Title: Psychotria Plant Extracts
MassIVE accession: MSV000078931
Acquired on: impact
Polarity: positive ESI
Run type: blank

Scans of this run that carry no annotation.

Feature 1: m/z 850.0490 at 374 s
mass <- c(162.8390, 175.8171, 179.1207, 217.0852, 229.0608, 359.9455, 436.9149, 455.2841, 489.9448, 516.8199, 565.0752, 675.9782, 803.7602, 807.9892)
I <- c(35, 42, 38, 35, 51, 39, 47, 37, 52, 38, 39, 61, 39, 100)

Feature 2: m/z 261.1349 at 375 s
mass <- c(101.9522, 102.9776, 136.8997, 143.9893, 157.0050, 162.9457, 215.9050, 227.0590, 244.9331)
I <- c(38, 43, 38, 100, 45, 5, 54, 42, 22)

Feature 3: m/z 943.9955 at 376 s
mass <- c(162.0754, 178.1020, 343.2165, 434.2024, 585.1304, 625.9968, 694.7382, 696.7068, 710.7669, 751.0710, 770.8135, 771.7255, 831.8130, 943.9944)
I <- c(23, 22, 34, 30, 24, 28, 26, 28, 22, 23, 27, 24, 23, 100)

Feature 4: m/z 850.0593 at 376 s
mass <- c(121.9373, 252.8834, 353.8692, 413.6530, 439.0141, 492.6931, 494.9134, 635.7744, 669.0184, 707.0574, 756.9953, 758.9241, 808.0136, 809.0162)
I <- c(55, 37, 37, 40, 45, 34, 34, 41, 34, 42, 52, 39, 100, 53)

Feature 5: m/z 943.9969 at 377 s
mass <- c(249.0840, 266.0362, 400.9326, 441.9591, 488.9365, 593.0673, 694.2296, 700.8317, 776.5490, 793.4506, 802.5532, 853.1934, 940.6458, 943.9888)
I <- c(55, 52, 37, 35, 35, 44, 37, 51, 43, 43, 37, 41, 55, 100)

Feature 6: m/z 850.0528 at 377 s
mass <- c(245.0702, 248.9269, 286.1936, 288.0003, 348.9705, 374.9921, 523.1329, 676.0001, 700.1048, 795.7228, 807.9749, 808.0056, 808.9683, 809.0200)
I <- c(23, 25, 25, 24, 27, 24, 22, 29, 25, 25, 100, 62, 39, 23)

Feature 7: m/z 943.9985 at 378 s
mass <- c(150.9716, 238.1713, 347.0953, 391.1454, 438.3887, 448.6874, 459.7412, 470.8820, 499.1375, 509.8034, 886.2609, 902.0261, 922.0312, 944.0073)
I <- c(43, 34, 38, 42, 39, 40, 37, 38, 44, 33, 37, 34, 34, 100)

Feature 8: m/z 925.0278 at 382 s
mass <- c(232.9264, 236.9596, 321.9316, 413.9293, 523.9485, 545.9589, 565.9628, 677.9774, 678.9628, 789.9943, 790.1274, 790.9876, 922.0099, 923.0125)
I <- c(5, 3, 4, 4, 4, 3, 4, 15, 6, 11, 4, 6, 100, 37)

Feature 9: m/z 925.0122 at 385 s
mass <- c(185.9478, 247.9325, 321.9266, 433.9463, 453.9520, 545.9675, 565.9703, 657.9880, 677.9735, 789.9950, 790.9805, 922.0071, 922.2303, 923.0162)
I <- c(4, 6, 4, 4, 11, 4, 9, 3, 10, 17, 8, 100, 3, 36)

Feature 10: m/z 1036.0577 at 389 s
mass <- c(115.0549, 407.1814, 442.4652, 526.5158, 534.9985, 592.9894, 669.2859, 721.8997, 751.7635, 799.7529, 846.9027, 879.5661, 943.9955, 974.7975)
I <- c(51, 38, 56, 53, 48, 38, 49, 51, 40, 41, 46, 38, 100, 42)

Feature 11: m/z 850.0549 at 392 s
mass <- c(254.9672, 320.9291, 411.7569, 416.8207, 480.0132, 555.7935, 655.9801, 675.9740, 676.1626, 694.6862, 772.3675, 784.5229, 808.0082, 808.9991)
I <- c(38, 29, 36, 31, 29, 32, 65, 61, 34, 28, 41, 40, 100, 49)

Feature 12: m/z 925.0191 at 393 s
mass <- c(229.9209, 250.9138, 341.9330, 433.9528, 563.9610, 565.9691, 677.9756, 678.9570, 678.9800, 789.9910, 791.0015, 921.4497, 922.0099, 923.0161)
I <- c(4, 3, 3, 4, 4, 6, 13, 3, 3, 10, 4, 3, 100, 42)

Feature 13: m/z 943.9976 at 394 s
mass <- c(326.0732, 343.0840, 498.9867, 540.9540, 570.0541, 578.0223, 624.2350, 636.6382, 722.0769, 764.2138, 791.9996, 801.0093, 801.8545, 805.7028)
I <- c(100, 61, 64, 64, 52, 59, 80, 75, 74, 64, 59, 52, 52, 64)

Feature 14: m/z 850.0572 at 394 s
mass <- c(135.0038, 250.8179, 300.9828, 329.9843, 362.9235, 454.8173, 461.0056, 496.8594, 543.9595, 615.2324, 675.8624, 675.9504, 808.0006, 846.1913)
I <- c(30, 32, 25, 34, 32, 30, 30, 36, 26, 31, 31, 52, 100, 28)

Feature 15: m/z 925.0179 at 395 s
mass <- c(212.9208, 229.9176, 247.9349, 321.9337, 453.9478, 545.9572, 563.9699, 565.9623, 677.9751, 678.9784, 789.9889, 790.9920, 922.0093, 923.0151)
I <- c(3, 4, 4, 6, 5, 3, 3, 5, 9, 5, 15, 5, 100, 31)

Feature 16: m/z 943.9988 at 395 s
mass <- c(273.1143, 292.0892, 293.0833, 334.8796, 471.6905, 493.7279, 521.1777, 551.9714, 605.5897, 629.3076, 666.8123, 753.7576, 823.7397, 943.9866)
I <- c(34, 34, 43, 45, 33, 35, 47, 39, 35, 31, 33, 32, 42, 100)

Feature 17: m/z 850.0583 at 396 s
mass <- c(155.0486, 158.9614, 193.0851, 209.1104, 306.1497, 416.0247, 459.8483, 547.1331, 606.7462, 656.0173, 807.9901, 808.9751, 809.0260, 809.9570)
I <- c(21, 24, 22, 29, 23, 21, 25, 25, 23, 25, 100, 27, 22, 22)

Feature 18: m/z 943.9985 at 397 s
mass <- c(256.1252, 315.2388, 401.1516, 435.3686, 460.8087, 568.7809, 575.2786, 591.7349, 631.8859, 669.6157, 678.6952, 784.5112, 828.3724, 944.0001)
I <- c(42, 44, 53, 44, 55, 47, 41, 47, 40, 47, 47, 44, 42, 100)

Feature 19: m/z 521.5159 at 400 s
mass <- c(95.0088, 160.0271, 183.9125, 235.9100, 258.0688, 297.0033, 342.0084, 346.8768, 397.7707, 399.4237, 411.9305, 422.1198, 450.1348, 464.7780)
I <- c(93, 72, 53, 100, 65, 44, 58, 65, 54, 91, 53, 63, 54, 89)

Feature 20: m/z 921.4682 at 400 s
mass <- c(259.9447, 321.9285, 341.9348, 433.9373, 453.9502, 543.9611, 545.9390, 565.9657, 566.9575, 677.9763, 678.9650, 789.9896, 790.9747, 791.0093)
I <- c(10, 15, 10, 10, 25, 15, 10, 35, 13, 63, 15, 100, 10, 20)

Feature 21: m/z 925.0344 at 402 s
mass <- c(250.9165, 341.9303, 431.9411, 433.9472, 453.9488, 545.9560, 565.9647, 675.9724, 677.9753, 679.9612, 789.9816, 790.9880, 922.0125, 923.0110)
I <- c(4, 4, 4, 5, 7, 3, 5, 3, 12, 3, 12, 4, 100, 30)

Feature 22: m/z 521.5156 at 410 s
mass <- c(150.9715, 186.1621, 229.9290, 310.1006, 316.3918, 331.8884, 349.7775, 367.0029, 378.8869, 384.0336, 397.8979, 433.9439, 457.4608, 503.3214)
I <- c(52, 100, 79, 59, 79, 64, 76, 79, 48, 53, 59, 76, 33, 57)

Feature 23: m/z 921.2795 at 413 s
mass <- c(226.9991, 248.9175, 256.9612, 321.9286, 341.9415, 342.9117, 453.9546, 543.9599, 565.9578, 566.9357, 677.9756, 678.9405, 678.9818, 789.9870)
I <- c(14, 19, 15, 27, 17, 23, 24, 16, 34, 14, 81, 17, 18, 100)

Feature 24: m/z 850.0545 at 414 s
mass <- c(225.0334, 236.9475, 244.9240, 426.3054, 563.9833, 658.0529, 666.7405, 675.9759, 692.7678, 802.2156, 808.0033, 808.9780, 809.0681, 811.0054)
I <- c(36, 35, 40, 33, 30, 36, 33, 57, 36, 34, 100, 35, 35, 32)

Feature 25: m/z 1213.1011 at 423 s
mass <- c(150.0586, 151.0574, 219.0016, 221.7908, 292.0451, 292.1092, 293.1048, 294.1055, 295.1019, 295.1348, 379.9925, 924.7883, 944.0377, 981.6714)
I <- c(10, 11, 10, 10, 13, 100, 20, 34, 10, 11, 12, 11, 15, 15)

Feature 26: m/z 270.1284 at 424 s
mass <- c(109.0660, 130.0581, 131.0760, 134.0963, 143.0713, 144.0822, 146.0931, 158.0934, 160.0724, 176.1426, 184.0535, 186.0605, 212.0819, 252.1166)
I <- c(27, 22, 38, 23, 24, 22, 32, 31, 26, 91, 63, 28, 35, 100)

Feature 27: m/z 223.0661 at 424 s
mass <- c(133.9421, 147.0698, 151.0255, 151.9956, 165.0894, 178.9610, 190.9871, 191.0058, 191.9981, 196.9704, 207.0342, 208.0382, 209.0105, 210.0150)
I <- c(43, 83, 46, 37, 36, 39, 79, 39, 49, 76, 100, 36, 39, 38)

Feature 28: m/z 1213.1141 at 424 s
mass <- c(288.7989, 289.8721, 292.1069, 293.1115, 293.2127, 294.1048, 295.1277, 555.2728, 560.3777, 594.8326, 714.8855, 917.6172, 933.7732, 944.0125)
I <- c(13, 11, 100, 19, 10, 44, 13, 16, 10, 10, 12, 12, 12, 13)

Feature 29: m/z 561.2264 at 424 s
mass <- c(176.1102, 216.1391, 244.8927, 270.9655, 284.7779, 292.1106, 294.1057, 295.1927, 313.1188, 366.9118, 389.0858, 473.2521, 517.1641, 535.9846)
I <- c(23, 21, 16, 16, 19, 100, 20, 32, 20, 19, 17, 15, 16, 26)

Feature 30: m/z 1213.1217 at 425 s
mass <- c(176.1076, 250.2697, 258.1935, 263.1065, 287.8357, 292.1061, 293.1085, 294.1012, 295.1152, 353.7608, 452.1386, 694.7542, 728.6593, 938.2912)
I <- c(12, 13, 10, 11, 12, 100, 13, 33, 10, 10, 10, 10, 10, 10)

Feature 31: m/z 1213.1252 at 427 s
mass <- c(226.9542, 288.9242, 292.1109, 293.1155, 294.0995, 297.1417, 432.1192, 613.5355, 679.6451, 875.7523, 922.0179, 936.8777, 949.7452, 1102.1748)
I <- c(20, 18, 100, 35, 32, 24, 19, 19, 21, 20, 25, 19, 19, 25)

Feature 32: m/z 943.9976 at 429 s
mass <- c(158.9613, 250.1783, 262.2807, 263.9433, 292.0992, 415.8216, 463.9802, 493.7497, 617.2529, 632.7521, 686.6310, 798.6844, 823.2139, 843.4894)
I <- c(63, 63, 66, 97, 68, 64, 100, 64, 86, 81, 66, 66, 93, 70)

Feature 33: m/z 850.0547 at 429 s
mass <- c(175.9914, 212.9208, 246.9526, 298.8904, 338.9381, 484.0813, 538.8081, 554.8178, 676.9958, 741.8217, 804.2852, 808.0013, 808.9997, 826.5750)
I <- c(69, 30, 33, 37, 33, 37, 34, 34, 36, 39, 34, 100, 34, 33)

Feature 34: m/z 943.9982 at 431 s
mass <- c(203.0590, 244.8647, 481.2436, 510.7345, 569.0330, 574.3867, 703.6749, 720.4307, 729.4656, 734.5057, 785.9843, 786.6707, 822.5461, 910.7090)
I <- c(58, 73, 83, 72, 53, 100, 55, 63, 68, 63, 62, 70, 53, 63)

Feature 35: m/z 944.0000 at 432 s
mass <- c(107.9565, 413.9732, 422.0710, 451.4874, 488.7873, 541.8434, 543.9627, 566.1312, 580.1683, 613.8856, 652.8403, 671.8019, 855.2243, 943.9888)
I <- c(33, 33, 52, 50, 31, 35, 31, 32, 44, 32, 42, 34, 40, 100)

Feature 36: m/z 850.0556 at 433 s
mass <- c(235.1648, 274.2503, 291.9396, 485.0849, 523.9257, 538.5129, 543.9644, 587.7433, 613.0771, 715.0189, 724.4270, 755.7207, 807.9881, 809.0454)
I <- c(45, 43, 38, 42, 45, 39, 37, 41, 46, 40, 40, 42, 100, 41)

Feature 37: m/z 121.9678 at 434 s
mass <- c(106.0623, 107.9316)
I <- c(100, 11)

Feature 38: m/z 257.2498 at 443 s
mass <- c(107.0876, 165.9036, 167.9143, 168.9243, 213.9210, 216.0893, 232.8841)
I <- c(56, 100, 45, 33, 51, 16, 31)

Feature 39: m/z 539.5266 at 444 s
mass <- c(95.0243, 165.8164, 173.9930, 264.9859, 312.8511, 329.9589, 330.9104, 353.8730, 395.4857, 415.3468, 442.4948, 451.4701, 451.5022, 499.1288)
I <- c(72, 39, 60, 41, 41, 60, 47, 40, 100, 57, 41, 47, 52, 55)

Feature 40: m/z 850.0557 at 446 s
mass <- c(182.0226, 243.9406, 288.9174, 315.2249, 319.9315, 484.8305, 546.7699, 584.9960, 597.8757, 675.9836, 693.9782, 724.9411, 808.0049, 808.9944)
I <- c(22, 23, 24, 23, 22, 23, 22, 28, 23, 34, 26, 25, 100, 26)

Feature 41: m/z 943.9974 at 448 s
mass <- c(125.0982, 175.0395, 248.8831, 329.2580, 385.4550, 390.7128, 498.1467, 499.3157, 585.8675, 591.9241, 761.7783, 831.0101, 843.8596, 943.9990)
I <- c(24, 30, 21, 30, 28, 31, 21, 29, 33, 21, 23, 22, 21, 100)

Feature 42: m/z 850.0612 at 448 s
mass <- c(128.9519, 157.0001, 226.9542, 359.9494, 426.8190, 509.3455, 589.6553, 591.5659, 594.3332, 664.5783, 740.9656, 807.9993, 808.9988, 810.0146)
I <- c(50, 55, 54, 36, 43, 35, 36, 48, 40, 38, 40, 100, 75, 42)

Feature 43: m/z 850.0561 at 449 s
mass <- c(147.0071, 212.0013, 254.0815, 265.9683, 299.9238, 348.9615, 437.0901, 533.8398, 569.2278, 583.9595, 675.9805, 703.8441, 803.6312, 807.9915)
I <- c(42, 36, 33, 37, 35, 40, 36, 39, 33, 31, 34, 30, 30, 100)

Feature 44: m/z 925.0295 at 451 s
mass <- c(175.9913, 339.9402, 433.9575, 454.9529, 545.9500, 565.9630, 657.9612, 658.0073, 677.9736, 678.9721, 789.9973, 790.9843, 922.0098, 923.0137)
I <- c(5, 3, 3, 3, 4, 5, 2, 2, 11, 3, 10, 4, 100, 25)

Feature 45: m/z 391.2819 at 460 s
mass <- c(97.9883, 116.1291, 149.0202, 161.8727, 193.0600, 210.0840, 215.9137, 249.8760, 290.1091, 293.2874, 308.0711, 328.8857)
I <- c(27, 36, 100, 26, 29, 44, 26, 28, 46, 22, 4, 20)

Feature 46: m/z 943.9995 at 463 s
mass <- c(205.0205, 334.0641, 491.1438, 500.7976, 547.6449, 593.1691, 620.2481, 625.3790, 722.5901, 740.1042, 756.4425, 808.4448, 936.7310, 943.9915)
I <- c(39, 39, 36, 32, 33, 38, 40, 47, 32, 30, 38, 44, 31, 100)

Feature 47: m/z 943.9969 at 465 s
mass <- c(278.7080, 294.9466, 370.2132, 412.0519, 479.7517, 582.9280, 651.9811, 675.0867, 694.7284, 782.0389, 788.0057, 795.5775, 831.8770, 943.9908)
I <- c(28, 31, 34, 32, 37, 32, 30, 29, 38, 25, 41, 26, 34, 100)

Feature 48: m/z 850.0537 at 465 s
mass <- c(150.0390, 158.0018, 158.9682, 173.9958, 235.0030, 344.1024, 413.4955, 440.8217, 457.8148, 526.8911, 675.9610, 676.0024, 808.0059, 809.0004)
I <- c(37, 36, 50, 37, 40, 50, 37, 41, 39, 38, 51, 59, 100, 72)

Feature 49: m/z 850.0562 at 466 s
mass <- c(212.9179, 375.7944, 457.2016, 480.1396, 515.0435, 534.8931, 563.9500, 571.9041, 576.7120, 584.9815, 675.9711, 748.1343, 807.8114, 808.0092)
I <- c(39, 32, 29, 36, 30, 34, 36, 29, 39, 39, 35, 30, 46, 100)

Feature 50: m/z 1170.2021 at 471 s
mass <- c(113.9305, 248.7637, 249.1818, 249.2097, 250.1826, 265.9681, 291.1374, 353.1733, 744.6651, 896.3568, 943.9677, 967.6282, 1008.7124, 1012.5847)
I <- c(23, 22, 100, 19, 33, 19, 21, 22, 19, 19, 26, 26, 22, 21)

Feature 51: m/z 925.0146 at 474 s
mass <- c(319.9263, 321.9318, 411.9433, 431.9447, 453.9604, 543.9687, 565.9683, 677.9795, 678.9777, 789.9867, 790.9876, 791.9911, 922.0123, 923.0115)
I <- c(3, 4, 3, 3, 4, 3, 7, 15, 4, 13, 4, 3, 100, 35)

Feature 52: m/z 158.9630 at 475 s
mass <- c(103.0544, 145.0730, 147.2122)
I <- c(100, 96, 33)

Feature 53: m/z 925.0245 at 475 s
mass <- c(175.9988, 250.9088, 433.9422, 543.9484, 545.9518, 565.9561, 566.0366, 655.9783, 677.9778, 678.9796, 789.9835, 791.0026, 922.0111, 923.0110)
I <- c(3, 3, 3, 3, 4, 7, 3, 4, 10, 3, 11, 6, 100, 30)

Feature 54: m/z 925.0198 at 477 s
mass <- c(166.0241, 299.9229, 319.9328, 321.9279, 453.9413, 454.9376, 565.9611, 675.9806, 677.9818, 678.9697, 789.9885, 790.9769, 922.0107, 923.0138)
I <- c(4, 3, 3, 4, 6, 3, 5, 3, 10, 3, 16, 5, 100, 36)

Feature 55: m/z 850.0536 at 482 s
mass <- c(158.9637, 319.9347, 431.9325, 447.8233, 452.9130, 460.9879, 523.9340, 552.0267, 566.1019, 675.6806, 675.9744, 691.5781, 699.7831, 807.9996)
I <- c(38, 38, 42, 42, 38, 37, 34, 34, 33, 37, 43, 42, 33, 100)

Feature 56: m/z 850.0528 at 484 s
mass <- c(149.0945, 267.0111, 305.1718, 339.0042, 398.8511, 457.7891, 537.4014, 563.9783, 578.3669, 676.9960, 695.9877, 739.3142, 807.9845, 808.0067)
I <- c(29, 29, 30, 30, 34, 32, 34, 31, 39, 28, 28, 30, 100, 55)

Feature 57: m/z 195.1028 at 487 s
mass <- c(95.0508, 121.0267, 121.9988, 128.9405, 146.9683, 149.0576, 150.0559, 150.9667, 156.9601, 167.0587, 167.1337, 169.9112, 171.0520, 183.1009)
I <- c(23, 100, 14, 19, 23, 45, 17, 30, 25, 24, 5, 24, 18, 15)

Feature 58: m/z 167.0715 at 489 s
mass <- c(107.0753, 121.0302, 134.9483, 136.0093)
I <- c(42, 100, 33, 48)

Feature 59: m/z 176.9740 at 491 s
mass <- c(97.9736, 121.0329, 123.8614, 140.9581, 174.2216)
I <- c(5, 100, 10, 41, 32)

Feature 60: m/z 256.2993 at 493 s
mass <- c(127.0446, 132.9649, 139.8943, 168.9271, 168.9786, 193.0960, 201.8751, 203.9418, 205.0490, 215.0402, 224.1175, 224.2337, 256.2972)
I <- c(47, 40, 21, 37, 25, 4, 28, 35, 47, 28, 46, 20, 100)

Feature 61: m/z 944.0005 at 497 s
mass <- c(106.9600, 217.0766, 260.9385, 270.9413, 270.9904, 305.8016, 453.8248, 492.9853, 521.7822, 527.4075, 716.7070, 764.6654, 781.7719, 821.8502)
I <- c(100, 60, 53, 95, 65, 47, 58, 89, 58, 51, 67, 58, 47, 53)

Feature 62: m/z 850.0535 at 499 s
mass <- c(128.9474, 190.9835, 227.9238, 263.9209, 338.9861, 520.6690, 583.7646, 584.0050, 627.6164, 696.6341, 700.7534, 807.9958, 808.0778, 809.0156)
I <- c(35, 31, 41, 37, 32, 31, 35, 31, 40, 39, 31, 100, 64, 51)

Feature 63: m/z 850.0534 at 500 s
mass <- c(304.9147, 317.1928, 330.2520, 362.7985, 460.8306, 485.8655, 584.0001, 655.9817, 677.6341, 696.0300, 795.2126, 808.0022, 808.1569, 808.9734)
I <- c(36, 36, 39, 34, 45, 45, 36, 37, 36, 51, 36, 100, 37, 43)

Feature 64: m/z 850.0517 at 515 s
mass <- c(171.1171, 220.9318, 264.9330, 328.0810, 440.7882, 483.9629, 486.8570, 493.2102, 538.8079, 549.7288, 647.7338, 654.7174, 806.7930, 808.0030)
I <- c(45, 36, 34, 32, 29, 41, 34, 31, 39, 34, 30, 30, 34, 100)

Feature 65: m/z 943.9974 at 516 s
mass <- c(161.0181, 231.0957, 324.9062, 341.8023, 534.6814, 675.9142, 755.7040, 759.0178, 763.7737, 800.0746, 814.9157, 831.9858, 894.9214, 908.0862)
I <- c(60, 81, 76, 66, 76, 57, 62, 79, 76, 60, 66, 79, 76, 100)

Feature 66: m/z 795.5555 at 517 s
mass <- c(226.9452, 259.1186, 341.9274, 344.0542, 357.7701, 385.0214, 402.8799, 473.2780, 487.7184, 573.7238, 580.8058, 614.6894, 669.2917, 669.6985)
I <- c(58, 71, 56, 71, 63, 85, 69, 100, 60, 56, 69, 100, 83, 81)

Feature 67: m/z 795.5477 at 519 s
mass <- c(107.9709, 226.9451, 255.9470, 288.9240, 343.2167, 372.8101, 386.8786, 548.0410, 586.7783, 650.6652, 661.4111, 669.3482, 689.8212, 795.5464)
I <- c(37, 24, 33, 40, 29, 46, 36, 23, 25, 31, 36, 23, 34, 100)

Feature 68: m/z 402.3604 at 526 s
mass <- c(126.0552, 144.9895, 158.9590, 214.8509, 283.2597, 284.2675, 284.3397, 296.3054)
I <- c(10, 20, 13, 9, 100, 16, 5, 14)

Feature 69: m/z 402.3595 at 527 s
mass <- c(127.1480, 181.0493, 201.0758, 223.8080, 258.8893, 261.9426, 270.7153, 283.2643, 284.2625, 285.2654, 297.2962, 313.7921, 323.2189, 359.0364)
I <- c(17, 20, 30, 21, 20, 19, 15, 100, 46, 21, 23, 20, 14, 23)

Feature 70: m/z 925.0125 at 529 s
mass <- c(175.9903, 238.9652, 247.9308, 321.9273, 341.9269, 563.9810, 565.9617, 677.9590, 678.9841, 789.9868, 790.9836, 922.0093, 923.0107, 925.0093)
I <- c(4, 4, 4, 5, 4, 7, 10, 8, 5, 11, 6, 100, 43, 4)

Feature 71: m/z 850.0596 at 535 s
mass <- c(226.9407, 242.9127, 301.1243, 331.0263, 391.9215, 404.8957, 433.7756, 561.5420, 579.7988, 651.0206, 663.2654, 675.9920, 801.7585, 807.9987)
I <- c(33, 32, 27, 24, 27, 35, 30, 30, 26, 24, 29, 80, 28, 100)

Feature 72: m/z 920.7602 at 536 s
mass <- c(229.9210, 250.9159, 342.9290, 453.9581, 545.9550, 565.9559, 675.9835, 677.9703, 678.9778, 693.2858, 789.9871, 790.9655, 790.9821, 791.0067)
I <- c(42, 24, 17, 28, 24, 50, 25, 68, 20, 18, 100, 23, 18, 19)

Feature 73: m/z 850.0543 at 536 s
mass <- c(135.0014, 226.9540, 299.9269, 335.9619, 340.9048, 511.8457, 603.6757, 635.9700, 650.9695, 655.9860, 674.3519, 695.9872, 808.0058, 809.0192)
I <- c(29, 27, 35, 27, 32, 22, 29, 27, 27, 28, 31, 26, 100, 32)

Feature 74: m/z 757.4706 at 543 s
mass <- c(123.9434, 183.1010, 278.2097, 302.9888, 323.2652, 329.2219, 332.8068, 355.9542, 385.1308, 391.1852, 622.7393, 700.6372, 728.6918, 757.4722)
I <- c(47, 49, 51, 56, 60, 48, 60, 60, 52, 47, 47, 69, 76, 100)

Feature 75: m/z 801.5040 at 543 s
mass <- c(133.9790, 248.0831, 276.8967, 446.8431, 450.8954, 510.7300, 555.7748, 571.8566, 584.8035, 594.8769, 595.0371, 611.6881, 648.7376, 801.5038)
I <- c(34, 37, 41, 28, 37, 35, 36, 29, 29, 28, 29, 33, 33, 100)

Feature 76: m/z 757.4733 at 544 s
mass <- c(158.9665, 160.9400, 174.0641, 278.2232, 296.9498, 318.2750, 391.1894, 408.8626, 438.1519, 457.5340, 466.8361, 571.9998, 597.6719, 757.4766)
I <- c(24, 25, 23, 20, 18, 20, 18, 27, 21, 25, 26, 26, 19, 100)

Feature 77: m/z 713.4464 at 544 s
mass <- c(145.1022, 175.0634, 199.0995, 204.9296, 220.9381, 316.8599, 324.0245, 341.3024, 380.9593, 432.8687, 548.6008, 657.8592, 694.3091, 713.4361)
I <- c(17, 13, 15, 14, 17, 12, 13, 12, 13, 13, 19, 12, 16, 100)

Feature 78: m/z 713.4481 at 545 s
mass <- c(103.0566, 128.9611, 138.0574, 156.0740, 159.9669, 245.0799, 300.9900, 310.8763, 379.8569, 382.7679, 438.9148, 465.7832, 481.4319, 713.4509)
I <- c(24, 33, 25, 28, 22, 29, 22, 23, 29, 26, 27, 24, 26, 100)

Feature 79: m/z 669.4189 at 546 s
mass <- c(107.9318, 246.8029, 287.1376, 369.1803, 374.8925, 419.2465, 470.9218, 516.7399, 522.5922, 542.0385, 545.9564, 573.7674, 636.1017, 669.4202)
I <- c(12, 12, 13, 17, 12, 19, 16, 13, 15, 17, 10, 11, 10, 100)

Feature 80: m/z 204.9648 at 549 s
mass <- c(100.9320, 113.9689, 138.0901, 164.5836, 165.6680)
I <- c(30, 31, 28, 4, 100)

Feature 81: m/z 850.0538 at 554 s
mass <- c(235.9808, 287.0872, 359.9464, 360.9590, 523.9448, 566.1132, 679.6307, 695.1179, 711.1721, 736.0939, 807.9924, 808.1299, 809.0131, 835.7059)
I <- c(21, 17, 18, 23, 21, 19, 25, 19, 21, 33, 100, 21, 30, 20)

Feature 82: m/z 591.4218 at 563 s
mass <- c(128.9520, 133.0225, 216.9155, 273.8156, 328.3453, 328.7999, 345.8068, 374.8040, 389.7462, 424.8564, 451.8050, 486.9940, 533.3115, 542.0200)
I <- c(63, 57, 50, 65, 50, 56, 37, 100, 57, 57, 70, 57, 44, 94)

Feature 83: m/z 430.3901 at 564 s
mass <- c(143.0904, 148.0078, 201.0221, 264.0080, 270.8134, 277.1120, 311.2918, 311.7468, 312.2925, 315.8259, 325.1717, 341.8354, 413.2849, 415.2696)
I <- c(29, 31, 28, 26, 23, 24, 96, 19, 55, 34, 30, 36, 100, 28)

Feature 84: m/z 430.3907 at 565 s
mass <- c(123.9833, 158.9622, 177.1632, 233.1304, 249.8796, 311.2935, 312.3116, 313.2212, 314.0918, 318.9393, 383.2351, 413.2742, 414.2812, 415.2905)
I <- c(18, 23, 28, 19, 21, 100, 32, 16, 17, 20, 15, 35, 18, 16)

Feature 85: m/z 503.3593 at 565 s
mass <- c(145.8607, 178.9984, 184.8910, 186.8828, 284.8688, 300.8656, 369.0921, 436.0089, 463.2521, 503.3551)
I <- c(33, 30, 21, 57, 38, 24, 49, 42, 40, 100)

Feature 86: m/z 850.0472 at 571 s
mass <- c(175.0398, 190.9315, 216.9302, 256.1512, 376.8065, 389.9113, 432.9063, 479.5300, 499.8860, 505.8980, 563.9651, 565.0244, 808.0166, 808.9897)
I <- c(41, 46, 40, 45, 45, 53, 38, 38, 42, 48, 43, 47, 100, 40)

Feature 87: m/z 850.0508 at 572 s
mass <- c(141.0174, 269.1004, 358.8107, 359.9464, 397.7041, 507.1256, 530.6953, 533.2752, 697.6179, 709.0136, 775.9687, 792.7856, 808.0070, 809.0126)
I <- c(44, 40, 38, 38, 54, 37, 46, 42, 40, 37, 40, 43, 100, 49)

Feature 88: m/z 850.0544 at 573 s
mass <- c(129.9847, 216.9243, 237.9752, 301.1351, 427.8853, 511.2121, 537.0411, 544.9850, 563.9536, 688.6885, 709.8878, 711.2088, 807.9954, 845.3301)
I <- c(22, 20, 21, 21, 24, 26, 20, 20, 24, 19, 19, 22, 100, 25)

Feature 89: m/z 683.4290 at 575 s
mass <- c(157.0526, 172.0768, 227.1223, 240.8637, 245.1421, 279.1635, 312.9113, 331.1714, 368.8245, 411.7532, 444.5156, 646.0596, 652.6828, 683.4278)
I <- c(33, 28, 34, 38, 32, 28, 30, 29, 34, 28, 31, 33, 30, 100)

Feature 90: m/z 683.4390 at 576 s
mass <- c(206.2022, 210.1536, 262.9388, 300.7412, 314.8435, 357.1344, 418.2199, 423.8065, 426.1370, 463.9291, 560.5429, 599.3369, 606.4375, 683.4358)
I <- c(35, 33, 35, 46, 59, 37, 44, 29, 32, 54, 31, 29, 39, 100)

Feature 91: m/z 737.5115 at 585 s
mass <- c(226.9468, 243.8604, 279.0543, 288.9147, 337.0949, 427.8035, 473.1018, 503.7699, 586.7944, 629.6886, 636.0775, 689.4991, 690.9057, 737.5013)
I <- c(22, 25, 26, 22, 19, 19, 20, 19, 21, 23, 21, 22, 20, 100)
